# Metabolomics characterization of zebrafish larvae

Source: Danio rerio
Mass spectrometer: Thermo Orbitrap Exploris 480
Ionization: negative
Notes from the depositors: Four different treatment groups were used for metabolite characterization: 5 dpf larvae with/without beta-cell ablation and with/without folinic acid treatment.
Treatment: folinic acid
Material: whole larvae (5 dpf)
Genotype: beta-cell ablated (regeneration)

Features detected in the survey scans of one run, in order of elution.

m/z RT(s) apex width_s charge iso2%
173.047 348 6.0e5 28 - -
95.025 348 2.6e5 16 - -
152.023 348 9.8e4 18 - -
159.028 349 3.6e5 14 - -
159.034 349 1.1e5 16 - -
177.041 349 6.5e4 20 - -
209.080 350 5.4e5 9 - -
208.077 350 7.8e4 7 - -
188.101 351 4.1e5 10 1 -
99.009 351 1.8e5 6 - -
114.031 351 1.3e5 3 - -
184.019 352 1.6e5 12 - -
103.015 353 1.2e5 4 - -
265.100 353 7.9e4 20 - -
764.514 353 6.7e4 39 - -
870.577 353 6.7e4 21 - -
746.513 353 8.8e4 29 - -
297.244 353 8.1e4 32 - -
799.559 353 7.3e4 36 - -
788.523 353 7.2e4 40 - -
233.155 354 8.0e4 111 - -
303.130 355 9.0e4 11 - -
265.075 356 2.6e5 54 - -
103.015 356 1.1e5 3 - -
158.034 356 1.0e5 18 - -
114.031 357 2.0e5 7 - -
746.579 357 7.0e4 18 - -
79.030 357 5.3e5 24 - -
116.929 357 4.1e5 11 - -
94.981 357 6.0e4 20 - -
236.043 358 2.3e5 10 - -
864.575 358 2.2e5 64 - -
873.575 358 1.4e5 53 - -
97.004 358 1.3e5 18 - -
337.062 358 6.7e4 24 - -
782.582 359 1.0e5 13 - -
248.060 359 1.1e5 50 - -
104.025 360 3.4e5 24 - -
140.010 360 1.0e5 19 - -
762.508 361 4.7e5 49 1 -
114.031 361 1.9e5 10 - -
225.024 361 1.2e5 16 - -
147.019 361 9.3e4 18 - -
106.041 361 8.9e4 24 - -
313.239 361 7.0e4 36 - -
243.081 361 6.5e4 14 - -
116.929 361 3.6e5 20 - -
235.060 361 2.0e5 4 - -
232.925 361 1.8e5 3 - -
193.013 361 1.4e5 13 - -
198.019 361 1.1e5 6 - -
840.530 361 9.2e4 20 1 37
196.994 361 6.6e4 10 - -
747.521 361 6.4e4 20 - -
223.798 362 7.8e4 14 - -
271.023 365 1.1e5 14 - -
251.059 366 4.2e5 41 - -
182.997 366 1.5e5 5 - -
79.030 366 4.3e5 13 - -
172.958 366 2.9e5 5 - -
214.996 366 1.0e5 26 - -
141.020 366 1.0e5 17 - -
243.124 366 8.2e4 7 - -
222.100 367 1.9e5 14 - -
254.991 367 1.2e5 14 - -
850.560 368 6.3e5 42 1 18
274.112 368 3.0e5 7 1 -
876.576 368 7.9e4 17 1 -
214.969 368 6.4e4 5 - -
347.135 368 6.0e4 4 - -
238.996 368 3.1e5 15 1 -
139.985 368 3.1e5 9 - -
253.012 368 2.0e5 14 - -
231.088 368 9.0e4 7 - -
741.902 368 8.3e4 3 - -
224.057 368 6.1e4 3 - -
99.009 369 2.6e5 47 - -
292.086 369 8.2e4 5 - -
273.044 369 7.4e4 4 - -
255.009 369 6.8e4 16 - -
330.085 369 6.1e4 3 - -
88.004 370 4.8e5 22 - -
210.044 370 2.2e5 5 - -
158.082 370 1.1e5 6 - -
237.044 370 8.0e4 3 - -
231.124 370 7.0e4 4 - -
296.100 370 5.5e5 4 1 -
168.060 370 4.7e5 6 1 -
539.250 370 1.8e5 5 1 -
229.108 370 1.7e5 7 - -
246.992 370 1.0e5 4 - -
209.104 370 9.5e4 4 - -
359.125 370 8.3e4 5 - -
211.109 370 7.6e4 3 - -
326.074 371 5.9e5 4 1 8
264.107 371 3.7e5 5 - -
176.039 371 1.7e5 20 - -
212.050 371 1.5e5 5 - -
266.104 371 1.3e5 3 - -
241.999 371 8.8e4 3 - -
410.130 371 7.3e4 3 - -
291.126 371 7.0e4 3 - -
217.108 371 6.5e4 11 - -
392.120 371 6.4e4 3 - -
263.104 371 6.3e4 4 - -
436.146 371 6.0e4 3 - -
215.997 372 3.9e5 3 - -
205.035 372 3.7e5 10 - -
537.234 372 3.7e5 4 1 -
226.124 372 3.7e5 4 - -
88.040 372 2.7e5 4 - -
244.100 372 2.4e5 3 1 -
281.099 372 2.3e5 5 - -
295.140 372 2.3e5 4 - -
353.162 372 2.1e5 4 2 -
321.109 372 1.7e5 4 - -
146.082 372 1.7e5 4 - -
446.238 372 1.7e5 3 - -
404.138 372 1.6e5 4 - -
201.088 372 1.6e5 7 - -
219.101 372 1.5e5 4 - -
230.135 372 1.5e5 4 - -
328.056 372 1.5e5 4 - -
457.269 372 1.3e5 3 - -
300.039 372 1.2e5 5 - -
328.151 372 1.2e5 4 - -
333.634 372 1.2e5 3 - -
316.121 372 9.7e4 2 - -
153.099 372 9.3e4 3 - -
300.107 372 8.7e4 3 - -
334.134 372 8.5e4 7 - -
92.048 372 7.7e4 3 - -
352.155 372 7.2e4 3 - -
316.080 372 7.0e4 3 - -
332.096 372 6.8e4 3 - -
404.120 372 6.2e4 3 - -
381.153 372 6.0e4 3 - -
318.029 372 5.4e5 4 1 -
152.996 372 5.3e5 5 - -
565.200 372 5.0e5 3 - -
341.037 372 3.9e5 4 - -
212.023 372 3.8e5 4 - -
284.125 372 3.6e5 4 - -
385.572 372 3.0e5 5 - -
221.067 372 2.6e5 5 - -
379.172 372 2.4e5 3 - -
207.087 372 2.4e5 3 - -
251.114 372 2.1e5 3 - -
305.018 372 1.9e5 5 - -
362.084 372 1.9e5 5 - -
242.187 372 1.9e5 8 - -
236.035 372 1.8e5 3 - -
627.374 372 1.6e5 5 1 -
180.082 372 1.4e5 7 - -
364.118 372 1.3e5 3 - -
237.055 372 1.3e5 3 - -
276.091 372 1.3e5 5 - -
150.994 372 1.3e5 4 - -
445.136 372 9.8e4 3 - -
159.041 372 9.1e4 5 - -
372.106 372 8.7e4 3 - -
271.082 372 8.3e4 5 - -
185.082 372 7.5e4 18 - -
414.138 372 7.3e4 5 - -
107.054 372 7.2e4 3 - -
154.062 372 7.0e4 10 - -
232.065 372 6.9e4 5 - -
351.123 372 6.4e4 3 - -
693.186 373 5.1e5 3 1 -
403.162 373 4.0e5 5 1 -
119.035 373 3.5e5 6 - -
287.125 373 3.4e5 5 - -
328.045 373 3.3e5 5 - -
116.035 373 3.2e5 3 - -
154.044 373 2.7e5 5 - -
167.079 373 2.6e5 4 - -
198.034 373 2.5e5 6 - -
282.084 373 2.5e5 5 - -
538.116 373 1.8e5 4 - -
156.006 373 1.8e5 5 - -
316.042 373 1.7e5 3 - -
231.099 373 1.6e5 4 - -
625.359 373 1.5e5 7 - -
77.015 373 1.5e5 3 - -
301.057 373 1.4e5 4 - -
215.056 373 1.3e5 5 - -
196.029 373 1.3e5 4 - -
385.070 373 1.3e5 4 - -
209.012 373 1.2e5 6 - -
575.227 373 1.1e5 3 - -
314.056 373 1.0e5 4 - -
266.070 373 9.0e4 4 - -
414.076 373 8.9e4 4 - -
401.143 373 8.4e4 3 - -
288.099 373 8.0e4 3 - -
550.116 373 8.0e4 3 - -
159.066 373 6.3e4 6 - -
125.024 373 5.9e4 16 - -
145.014 374 6.3e5 4 - -
529.129 374 4.1e5 3 1 -
